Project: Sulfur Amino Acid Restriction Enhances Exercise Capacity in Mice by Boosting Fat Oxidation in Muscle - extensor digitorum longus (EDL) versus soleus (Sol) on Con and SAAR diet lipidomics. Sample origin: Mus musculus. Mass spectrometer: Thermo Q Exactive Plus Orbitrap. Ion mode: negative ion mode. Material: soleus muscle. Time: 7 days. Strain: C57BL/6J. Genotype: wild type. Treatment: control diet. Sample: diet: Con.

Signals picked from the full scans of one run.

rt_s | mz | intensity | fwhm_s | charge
584 | 923.379 | 3.0e4 | 9 | -
584 | 631.506 | 2.7e4 | 9 | -
584 | 511.437 | 2.2e4 | 12 | -
584 | 852.504 | 1.5e4 | 10 | -
586 | 239.060 | 1.3e5 | 10 | -
586 | 389.291 | 1.2e5 | 10 | 1
586 | 314.078 | 1.1e5 | 7 | -
586 | 315.075 | 7.4e4 | 9 | -
586 | 655.159 | 6.5e4 | 9 | -
586 | 716.157 | 4.9e4 | 9 | -
586 | 224.028 | 4.1e4 | 13 | -
586 | 289.217 | 3.7e4 | 12 | -
586 | 460.082 | 3.7e4 | 10 | -
586 | 713.597 | 3.0e4 | 10 | -
586 | 657.158 | 2.7e4 | 6 | -
586 | 481.426 | 2.6e4 | 12 | -
586 | 449.327 | 2.5e4 | 16 | -
586 | 519.297 | 2.2e4 | 21 | -
586 | 253.108 | 1.9e4 | 16 | -
586 | 323.189 | 1.9e4 | 23 | -
587 | 298.047 | 5.4e4 | 9 | -
587 | 737.640 | 5.4e4 | 13 | 1
587 | 458.086 | 3.9e4 | 13 | -
587 | 379.247 | 3.4e4 | 9 | -
587 | 669.172 | 3.1e4 | 9 | -
587 | 225.025 | 2.9e4 | 9 | -
587 | 391.209 | 2.7e4 | 7 | -
587 | 579.394 | 1.9e4 | 13 | -
587 | 280.958 | 1.8e4 | 11 | -
587 | 200.950 | 1.8e4 | 19 | -
587 | 734.019 | 1.8e4 | 7 | -
587 | 235.170 | 1.6e4 | 10 | -
587 | 286.211 | 1.4e4 | 16 | -
589 | 464.314 | 1.1e5 | 10 | -
589 | 333.229 | 5.6e4 | 12 | -
589 | 740.618 | 4.0e4 | 13 | 1
589 | 379.083 | 2.2e4 | 11 | -
589 | 281.139 | 2.2e4 | 27 | -
589 | 267.124 | 2.0e4 | 23 | -
589 | 927.813 | 1.5e4 | 6 | -
590 | 227.092 | 7.8e4 | 10 | -
590 | 597.400 | 7.0e4 | 26 | 1
590 | 351.291 | 4.5e4 | 20 | -
590 | 313.130 | 2.2e4 | 36 | -
590 | 389.182 | 1.9e4 | 84 | -
590 | 387.202 | 1.9e4 | 30 | -
590 | 327.191 | 1.9e4 | 86 | -
591 | 857.569 | 6.7e4 | 11 | 1
591 | 703.022 | 3.8e4 | 29 | -
591 | 299.027 | 3.2e4 | 24 | -
591 | 761.392 | 2.0e4 | 20 | -
591 | 711.009 | 2.0e4 | 92 | -
591 | 240.871 | 1.8e4 | 20 | -
591 | 357.156 | 1.7e4 | 13 | -
593 | 581.104 | 1.3e5 | 9 | 1
593 | 313.399 | 1.3e5 | 6 | -
593 | 398.195 | 1.1e5 | 19 | -
593 | 415.307 | 7.7e4 | 14 | -
593 | 464.056 | 4.9e4 | 13 | -
593 | 536.067 | 4.6e4 | 19 | -
593 | 339.254 | 2.4e4 | 7 | -
593 | 350.176 | 1.4e4 | 6 | -
594 | 733.566 | 1.6e5 | 13 | 1
594 | 462.059 | 6.5e4 | 11 | -
594 | 301.381 | 4.6e4 | 14 | -
594 | 391.230 | 3.6e4 | 9 | -
594 | 720.590 | 2.3e4 | 19 | -
594 | 535.072 | 2.3e4 | 6 | -
594 | 646.955 | 2.0e4 | 13 | -
594 | 692.960 | 1.8e4 | 17 | -
596 | 383.317 | 5.1e4 | 10 | -
596 | 431.317 | 4.0e4 | 10 | -
596 | 317.124 | 2.1e4 | 19 | -
596 | 584.079 | 2.1e4 | 7 | -
596 | 285.271 | 1.8e4 | 6 | -
596 | 317.830 | 1.6e4 | 11 | -
596 | 231.124 | 1.5e4 | 10 | -
597 | 359.174 | 3.5e4 | 23 | -
597 | 355.176 | 2.2e4 | 10 | -
599 | 837.626 | 1.7e5 | 8 | 1
599 | 993.861 | 6.8e4 | 4 | -
599 | 386.195 | 4.0e4 | 18 | -
599 | 797.573 | 3.7e4 | 6 | -
599 | 397.205 | 3.4e4 | 6 | -
599 | 289.033 | 3.2e4 | 46 | -
599 | 485.349 | 2.6e4 | 19 | -
599 | 248.080 | 2.6e4 | 15 | -
599 | 498.171 | 2.4e4 | 11 | -
599 | 522.069 | 2.4e4 | 9 | -
600 | 679.633 | 1.9e5 | 8 | 1
600 | 819.649 | 1.8e5 | 8 | 1
600 | 786.639 | 1.6e5 | 8 | 1
600 | 840.479 | 1.3e5 | 6 | -
600 | 842.475 | 1.1e5 | 8 | 1
600 | 945.791 | 1.0e5 | 7 | 1
600 | 739.024 | 8.2e4 | 7 | -
600 | 740.312 | 7.9e4 | 7 | -
600 | 741.995 | 7.7e4 | 7 | -
600 | 991.812 | 7.2e4 | 11 | -
600 | 743.291 | 6.8e4 | 7 | -
600 | 690.962 | 6.4e4 | 155 | 1
600 | 715.007 | 5.9e4 | 7 | -
600 | 716.235 | 4.7e4 | 7 | -
600 | 409.369 | 4.7e4 | 13 | -
600 | 499.364 | 4.5e4 | 7 | -
600 | 977.795 | 3.9e4 | 14 | -
600 | 265.217 | 3.0e4 | 28 | -
601 | 981.859 | 1.3e5 | 8 | 1
601 | 251.129 | 5.2e4 | 15 | -
601 | 770.670 | 4.2e4 | 6 | -
601 | 798.578 | 3.1e4 | 14 | -
601 | 323.150 | 2.2e4 | 7 | -
601 | 801.672 | 1.8e4 | 6 | -
603 | 863.595 | 1.4e5 | 14 | -
603 | 955.841 | 9.6e4 | 11 | -
603 | 783.557 | 8.5e4 | 6 | 1
603 | 405.264 | 5.2e4 | 7 | -
603 | 393.337 | 3.0e4 | 6 | -
603 | 479.410 | 2.7e4 | 15 | -
603 | 257.239 | 2.6e4 | 14 | -
604 | 923.631 | 1.7e5 | 13 | -
604 | 325.217 | 1.7e5 | 23 | -
604 | 997.763 | 1.4e5 | 14 | 1
604 | 803.634 | 1.4e5 | 20 | -
604 | 387.026 | 1.1e5 | 78 | -
604 | 821.641 | 1.1e5 | 10 | -
604 | 864.442 | 1.0e5 | 17 | -
604 | 993.789 | 8.8e4 | 11 | -
604 | 831.644 | 8.3e4 | 10 | 1
604 | 865.630 | 6.9e4 | 7 | -
604 | 777.625 | 6.6e4 | 11 | -
604 | 773.606 | 5.4e4 | 15 | -
604 | 845.606 | 3.1e4 | 20 | -
604 | 817.667 | 2.7e4 | 11 | -
604 | 511.436 | 2.5e4 | 7 | -
604 | 220.147 | 2.1e4 | 18 | -
605 | 953.828 | 1.7e5 | 10 | 1
605 | 758.940 | 1.6e5 | 8 | 1
605 | 817.584 | 1.5e5 | 14 | -
605 | 335.220 | 1.3e5 | 13 | -
605 | 817.629 | 1.3e5 | 10 | -
605 | 817.539 | 1.2e5 | 15 | 1
605 | 787.619 | 1.1e5 | 10 | 1
605 | 734.928 | 1.1e5 | 8 | -
605 | 834.602 | 1.0e5 | 13 | 1
605 | 835.505 | 8.0e4 | 17 | -
605 | 793.586 | 7.8e4 | 13 | 1
605 | 791.612 | 7.8e4 | 13 | -
605 | 465.223 | 7.5e4 | 15 | -
605 | 899.585 | 6.2e4 | 13 | -
605 | 793.539 | 6.1e4 | 13 | -
605 | 790.606 | 5.7e4 | 7 | -
605 | 837.507 | 5.3e4 | 21 | -
605 | 481.426 | 5.0e4 | 7 | -
605 | 876.486 | 5.0e4 | 20 | -
605 | 801.635 | 2.8e4 | 8 | -
607 | 802.635 | 7.0e4 | 15 | -
607 | 326.221 | 6.8e4 | 24 | -
607 | 823.620 | 6.5e4 | 11 | -
607 | 299.187 | 5.5e4 | 78 | -
607 | 755.652 | 4.6e4 | 15 | -
607 | 795.537 | 2.9e4 | 10 | -
607 | 845.662 | 2.6e4 | 14 | -
607 | 815.647 | 2.4e4 | 11 | -
608 | 778.592 | 1.7e5 | 18 | -
608 | 736.219 | 1.6e5 | 8 | 1
608 | 761.948 | 1.4e5 | 8 | -
608 | 758.978 | 1.4e5 | 8 | -
608 | 924.634 | 1.1e5 | 13 | -
608 | 795.586 | 1.0e5 | 13 | -
608 | 734.964 | 9.1e4 | 8 | -
608 | 877.484 | 8.7e4 | 8 | -
608 | 941.829 | 8.1e4 | 11 | 1
608 | 829.630 | 6.9e4 | 13 | 1
608 | 305.023 | 6.7e4 | 204 | -
608 | 353.306 | 5.6e4 | 7 | -
608 | 956.847 | 5.4e4 | 11 | -
608 | 291.233 | 2.3e4 | 15 | -
608 | 879.487 | 2.3e4 | 13 | -
610 | 610.409 | 1.2e5 | 11 | 1
610 | 833.562 | 1.1e5 | 17 | -
610 | 805.610 | 9.8e4 | 17 | -
610 | 818.587 | 7.2e4 | 15 | -
610 | 875.485 | 5.2e4 | 13 | -
610 | 797.580 | 4.9e4 | 7 | -
610 | 865.444 | 4.7e4 | 13 | -
610 | 855.612 | 4.0e4 | 13 | -
610 | 331.176 | 2.0e4 | 18 | -
610 | 381.337 | 1.8e4 | 11 | -
611 | 822.603 | 6.8e4 | 15 | -
611 | 836.508 | 6.2e4 | 30 | -
611 | 311.223 | 5.0e4 | 25 | -
611 | 874.484 | 4.9e4 | 13 | -
611 | 822.644 | 4.3e4 | 11 | -
611 | 851.500 | 4.0e4 | 13 | 1
611 | 779.531 | 3.6e4 | 8 | -
612 | 372.291 | 8.3e4 | 8 | -
612 | 641.427 | 5.0e4 | 17 | -
612 | 799.528 | 3.5e4 | 15 | -
612 | 804.639 | 3.2e4 | 13 | -
